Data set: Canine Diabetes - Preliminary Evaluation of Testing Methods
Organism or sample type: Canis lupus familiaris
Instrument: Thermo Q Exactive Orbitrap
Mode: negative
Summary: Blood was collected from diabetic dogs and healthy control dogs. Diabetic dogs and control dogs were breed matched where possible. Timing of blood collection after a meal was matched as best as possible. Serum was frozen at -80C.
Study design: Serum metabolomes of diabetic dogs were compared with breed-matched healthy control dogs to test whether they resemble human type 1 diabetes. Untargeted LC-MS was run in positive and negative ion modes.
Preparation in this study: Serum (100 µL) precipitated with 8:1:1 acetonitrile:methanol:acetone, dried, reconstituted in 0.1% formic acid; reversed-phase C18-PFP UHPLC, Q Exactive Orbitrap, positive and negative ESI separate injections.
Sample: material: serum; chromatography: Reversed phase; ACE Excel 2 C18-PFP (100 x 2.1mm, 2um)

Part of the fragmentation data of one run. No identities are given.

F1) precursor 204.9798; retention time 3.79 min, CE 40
60.9926:14 61.0096:14 88.9876:100 101.9230:7 114.9843:7 125.0244:56 132.9945:16

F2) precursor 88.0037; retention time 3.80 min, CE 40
60.9925:100 68.4135:4 70.0284:4 71.4216:4 74.2367:4

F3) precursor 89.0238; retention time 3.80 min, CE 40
60.9924:100 89.0242:1

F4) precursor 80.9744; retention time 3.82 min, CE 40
57.2754:100 71.4792:97

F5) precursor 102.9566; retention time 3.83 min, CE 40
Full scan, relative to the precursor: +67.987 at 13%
52.9523:4 57.0340:5 59.0131:100

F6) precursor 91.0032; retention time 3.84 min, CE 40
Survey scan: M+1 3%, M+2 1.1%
60.9925:100 61.9959:30 62.9966:97 72.9926:25

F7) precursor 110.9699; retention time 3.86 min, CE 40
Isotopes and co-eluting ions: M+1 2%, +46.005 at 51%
62.6130:89 106.9939:100 110.9701:75

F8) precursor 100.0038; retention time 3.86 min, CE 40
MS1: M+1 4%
72.9925:100 100.0037:13

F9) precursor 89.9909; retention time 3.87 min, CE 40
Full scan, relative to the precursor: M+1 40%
60.9924:100 61.9958:4 89.9911:5

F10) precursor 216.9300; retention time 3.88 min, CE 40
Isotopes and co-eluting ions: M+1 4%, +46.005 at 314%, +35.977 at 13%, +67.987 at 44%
85.8775:5 88.9879:15 90.9713:67 131.9062:6 144.9455:100

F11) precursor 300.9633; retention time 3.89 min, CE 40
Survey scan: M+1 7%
50.0618:4 79.9571:6 80.9648:9 108.0217:100 109.0299:46 118.9424:4 154.9486:5 156.9437:16 180.1994:4 183.8443:4 188.9863:36 210.9685:6

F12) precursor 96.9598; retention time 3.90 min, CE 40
78.9585:100 79.9570:2 96.9599:55

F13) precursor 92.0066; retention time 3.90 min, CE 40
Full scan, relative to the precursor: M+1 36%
60.9926:23 62.9966:84 65.0139:100 72.9923:38

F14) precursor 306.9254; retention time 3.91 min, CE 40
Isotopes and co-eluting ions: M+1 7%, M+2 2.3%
90.9711:29 144.9456:100 216.9309:14

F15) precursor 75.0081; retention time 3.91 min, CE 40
54.0039:3 64.5299:2 67.3998:2 71.6170:2 72.8334:3 72.9925:2 75.0082:100

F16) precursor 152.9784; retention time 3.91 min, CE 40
58.0713:12 64.9984:89 96.9600:13 96.9882:13 98.9843:28 108.9686:14 108.9890:100

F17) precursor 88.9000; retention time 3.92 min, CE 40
60.9924:100

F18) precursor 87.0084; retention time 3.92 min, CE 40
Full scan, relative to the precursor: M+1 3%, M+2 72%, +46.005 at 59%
51.1498:5 59.0135:6 61.4714:6 87.0083:100

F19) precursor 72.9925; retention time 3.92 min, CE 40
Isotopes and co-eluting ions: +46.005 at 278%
72.9927:100

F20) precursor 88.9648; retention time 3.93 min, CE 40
60.9925:100

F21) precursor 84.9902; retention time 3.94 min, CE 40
57.9927:100 82.0037:15

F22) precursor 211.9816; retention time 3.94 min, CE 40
72.9926:54 94.0648:50 108.0219:100 166.1004:46

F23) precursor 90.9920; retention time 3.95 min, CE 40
60.9924:99 61.9959:63 62.9968:100 72.9925:22 87.9567:12 90.9921:84

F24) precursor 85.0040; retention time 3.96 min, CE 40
57.9928:7 85.0039:100

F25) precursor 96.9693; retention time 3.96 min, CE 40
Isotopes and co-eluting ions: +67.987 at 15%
78.9585:100 79.9568:2 96.9692:18

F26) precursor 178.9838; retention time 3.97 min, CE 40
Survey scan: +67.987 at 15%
59.0133:1 60.9924:25 88.9878:100 90.9977:9 96.9885:4 117.8551:1 122.8942:1 122.9595:3 134.9684:15 134.9884:7 150.9547:4 159.8372:1

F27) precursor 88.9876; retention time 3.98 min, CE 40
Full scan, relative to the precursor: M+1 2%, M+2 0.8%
60.9924:100 88.9876:65

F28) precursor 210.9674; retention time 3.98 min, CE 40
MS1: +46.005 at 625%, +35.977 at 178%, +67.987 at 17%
79.9571:6 82.0267:6 108.0218:100 138.9874:7

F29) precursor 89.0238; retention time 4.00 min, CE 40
60.9924:100

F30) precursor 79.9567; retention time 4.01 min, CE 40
67.0587:1 79.9568:100

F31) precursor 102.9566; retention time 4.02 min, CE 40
59.0131:100 75.2931:4

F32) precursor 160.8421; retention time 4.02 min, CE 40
73.0290:9 83.0136:11 103.9204:15 106.9436:13 160.8423:100

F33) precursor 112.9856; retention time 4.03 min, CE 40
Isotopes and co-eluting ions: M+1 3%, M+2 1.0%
68.9952:100 112.9856:4

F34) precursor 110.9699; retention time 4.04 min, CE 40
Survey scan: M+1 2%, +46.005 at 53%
88.7282:52 100.2703:56 110.9698:100

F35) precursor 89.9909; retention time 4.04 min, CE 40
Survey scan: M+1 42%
60.9924:100 61.9958:4 89.9911:5

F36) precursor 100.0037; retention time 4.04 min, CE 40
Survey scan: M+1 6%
72.9925:100 100.0037:14

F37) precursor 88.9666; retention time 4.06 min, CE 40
60.9924:100

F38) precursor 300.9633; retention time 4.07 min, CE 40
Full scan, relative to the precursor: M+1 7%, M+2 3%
79.9570:10 80.9648:16 102.9468:5 108.0216:100 109.0296:43 118.9420:4 156.9444:5 188.9867:44 210.9686:17 228.9780:1

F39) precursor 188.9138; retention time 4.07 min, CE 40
79.9569:20 80.9648:25 108.0218:14 109.0294:100

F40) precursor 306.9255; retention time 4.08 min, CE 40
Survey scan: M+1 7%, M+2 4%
90.9711:31 106.9662:2 144.9456:100 216.9305:15
